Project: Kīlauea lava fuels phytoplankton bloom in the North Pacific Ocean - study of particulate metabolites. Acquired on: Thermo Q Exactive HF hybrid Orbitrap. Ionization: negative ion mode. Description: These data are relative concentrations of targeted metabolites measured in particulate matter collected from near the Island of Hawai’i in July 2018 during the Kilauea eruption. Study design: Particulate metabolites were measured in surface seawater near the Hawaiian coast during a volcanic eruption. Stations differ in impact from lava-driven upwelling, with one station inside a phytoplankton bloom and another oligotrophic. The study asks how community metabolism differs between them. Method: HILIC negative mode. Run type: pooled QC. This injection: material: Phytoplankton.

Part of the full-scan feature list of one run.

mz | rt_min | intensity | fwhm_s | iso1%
61.036 | 5.42 | 1.5e5 | 19 | -
82.953 | 5.42 | 9.7e4 | 46 | -
109.040 | 5.44 | 9.5e4 | 7 | -
211.282 | 5.44 | 7.2e4 | 8 | -
157.012 | 5.44 | 5.3e4 | 7 | -
60.979 | 5.46 | 1.2e5 | 15 | -
180.090 | 5.52 | 1.2e5 | 14 | -
124.990 | 5.52 | 6.3e4 | 17 | -
136.039 | 5.53 | 7.9e4 | 12 | -
88.003 | 5.53 | 4.9e4 | 7 | -
128.034 | 5.55 | 5.9e4 | 7 | -
178.081 | 5.56 | 9.4e4 | 18 | -
156.066 | 5.56 | 9.0e4 | 11 | -
227.720 | 5.59 | 1.1e5 | 8 | -
61.017 | 5.59 | 1.0e5 | 6 | -
426.839 | 5.59 | 9.6e4 | 45 | -
428.837 | 5.59 | 8.4e4 | 8 | -
203.869 | 5.59 | 7.4e4 | 15 | -
286.913 | 5.59 | 6.8e4 | 17 | -
98.024 | 5.59 | 6.7e4 | 38 | -
172.007 | 5.61 | 1.9e5 | 18 | -
107.035 | 5.61 | 1.7e5 | 7 | -
180.093 | 5.61 | 1.6e5 | 24 | -
61.009 | 5.61 | 1.0e5 | 15 | -
390.176 | 5.63 | 1.0e5 | 25 | -
61.004 | 5.63 | 8.2e4 | 6 | -
61.027 | 5.64 | 1.6e5 | 16 | -
135.097 | 5.64 | 1.5e5 | 26 | -
164.035 | 5.66 | 1.5e5 | 23 | -
132.983 | 5.66 | 7.4e4 | 14 | -
167.053 | 5.66 | 5.5e4 | 8 | -
220.998 | 5.67 | 1.1e5 | 24 | -
194.939 | 5.67 | 1.0e5 | 9 | -
60.974 | 5.67 | 9.9e4 | 8 | -
156.996 | 5.67 | 6.6e4 | 13 | -
210.932 | 5.69 | 1.2e5 | 52 | -
279.039 | 5.69 | 6.1e4 | 9 | -
238.109 | 5.70 | 8.9e4 | 20 | -
61.017 | 5.70 | 8.5e4 | 5 | -
212.938 | 5.72 | 9.1e4 | 31 | -
250.145 | 5.72 | 6.4e4 | 32 | -
346.872 | 5.75 | 9.9e4 | 17 | -
292.892 | 5.76 | 1.9e5 | 62 | -
243.062 | 5.76 | 7.5e4 | 16 | -
82.029 | 5.78 | 1.7e5 | 8 | -
72.992 | 5.78 | 1.1e5 | 17 | -
61.009 | 5.78 | 1.1e5 | 11 | -
212.132 | 5.78 | 6.0e4 | 9 | -
111.019 | 5.80 | 2.8e5 | 30 | -
281.249 | 5.80 | 9.3e4 | 22 | -
109.040 | 5.81 | 2.4e5 | 7 | -
213.074 | 5.83 | 2.9e5 | 8 | -
137.027 | 5.83 | 1.1e5 | 57 | -
124.990 | 5.83 | 8.0e4 | 10 | -
428.837 | 5.84 | 9.2e4 | 32 | -
60.978 | 5.84 | 8.6e4 | 8 | -
136.936 | 5.84 | 6.4e4 | 22 | -
60.957 | 5.86 | 1.6e5 | 14 | -
206.046 | 5.86 | 9.9e4 | 43 | -
211.282 | 5.86 | 6.6e4 | 17 | -
64.000 | 5.87 | 8.0e4 | 7 | -
227.718 | 5.89 | 1.3e5 | 77 | -
61.009 | 5.89 | 1.2e5 | 10 | -
176.895 | 5.89 | 8.8e4 | 7 | -
61.036 | 5.91 | 1.5e5 | 13 | -
338.910 | 5.91 | 9.7e4 | 16 | -
105.935 | 5.91 | 8.0e4 | 36 | -
273.883 | 5.92 | 7.4e4 | 9 | -
148.112 | 5.95 | 7.1e4 | 28 | -
214.080 | 5.97 | 2.6e5 | 79 | -
61.027 | 5.97 | 1.9e5 | 25 | -
164.071 | 5.97 | 1.4e5 | 30 | -
194.940 | 5.97 | 1.3e5 | 23 | -
256.086 | 5.97 | 9.3e4 | 57 | -
117.091 | 5.97 | 5.7e4 | 8 | -
232.925 | 5.98 | 2.9e5 | 78 | -
366.036 | 5.98 | 9.1e4 | 77 | -
411.090 | 6.00 | 1.2e5 | 68 | -
116.949 | 6.01 | 4.0e4 | 4 | -
156.996 | 6.03 | 7.5e4 | 15 | -
325.185 | 6.05 | 7.7e4 | 39 | -
115.039 | 6.05 | 7.6e4 | 40 | -
239.113 | 6.05 | 5.6e4 | 11 | -
157.050 | 6.06 | 5.3e4 | 12 | -
348.870 | 6.08 | 7.8e4 | 25 | -
117.018 | 6.08 | 5.9e4 | 8 | -
96.984 | 6.11 | 1.6e5 | 69 | -
311.169 | 6.11 | 1.0e5 | 68 | -
128.034 | 6.11 | 9.1e4 | 25 | -
136.936 | 6.11 | 6.6e4 | 9 | -
213.074 | 6.12 | 2.9e5 | 12 | -
227.715 | 6.12 | 1.3e5 | 39 | -
61.027 | 6.16 | 1.8e5 | 9 | -
238.128 | 6.17 | 2.1e5 | 90 | -
60.957 | 6.17 | 1.6e5 | 8 | -
310.902 | 6.17 | 1.4e5 | 67 | -
192.911 | 6.19 | 1.3e5 | 23 | -
154.087 | 6.19 | 1.3e5 | 63 | -
313.931 | 6.19 | 8.0e4 | 24 | -
212.937 | 6.20 | 1.2e5 | 68 | -
